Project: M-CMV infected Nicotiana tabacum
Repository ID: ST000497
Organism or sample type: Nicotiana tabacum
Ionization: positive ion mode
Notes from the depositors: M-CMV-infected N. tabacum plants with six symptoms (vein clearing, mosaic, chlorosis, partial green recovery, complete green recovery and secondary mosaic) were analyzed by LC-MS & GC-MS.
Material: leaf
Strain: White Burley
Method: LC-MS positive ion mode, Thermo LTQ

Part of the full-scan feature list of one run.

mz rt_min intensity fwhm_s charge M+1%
424.6 5.10 1.1e4 2 - -
637.8 5.10 1.1e4 8 - -
908.0 5.10 1.1e4 4 - -
721.9 5.10 1.0e4 3 1 57
709.5 5.10 9.9e3 5 - -
906.0 5.10 9.8e3 4 - -
904.0 5.10 9.7e3 4 - -
308.3 5.10 9.5e3 7 - -
214.3 5.10 9.3e3 11 - -
571.3 5.10 9.1e3 8 - -
397.4 5.10 8.9e3 3 - -
421.4 5.10 8.9e3 2 - -
866.4 5.10 8.8e3 9 - -
731.3 5.10 8.6e3 4 - -
715.7 5.11 4.3e4 2 1 48
278.4 5.11 3.8e4 3 - -
504.2 5.11 2.6e4 2 - -
710.2 5.11 1.9e4 2 1 51
402.6 5.11 1.6e4 3 - -
399.5 5.11 1.5e4 7 - -
403.5 5.11 1.5e4 4 - -
407.5 5.11 1.4e4 6 - -
714.6 5.11 1.3e4 6 - -
593.6 5.11 1.2e4 7 - -
513.5 5.11 1.1e4 4 - -
833.8 5.11 1.1e4 2 - -
495.3 5.11 1.0e4 6 - -
858.6 5.11 1.0e4 6 1 87
615.6 5.11 1.0e4 16 - -
739.5 5.11 9.9e3 3 - -
855.5 5.11 9.5e3 4 - -
908.5 5.11 9.1e3 10 - -
656.8 5.11 9.1e3 3 - -
436.4 5.12 2.9e4 3 - -
650.7 5.12 2.7e4 4 - -
254.2 5.12 2.0e4 3 - -
882.7 5.12 1.6e4 6 - -
441.5 5.13 2.9e4 2 - -
440.6 5.13 2.7e4 2 - -
511.5 5.13 2.4e4 3 - -
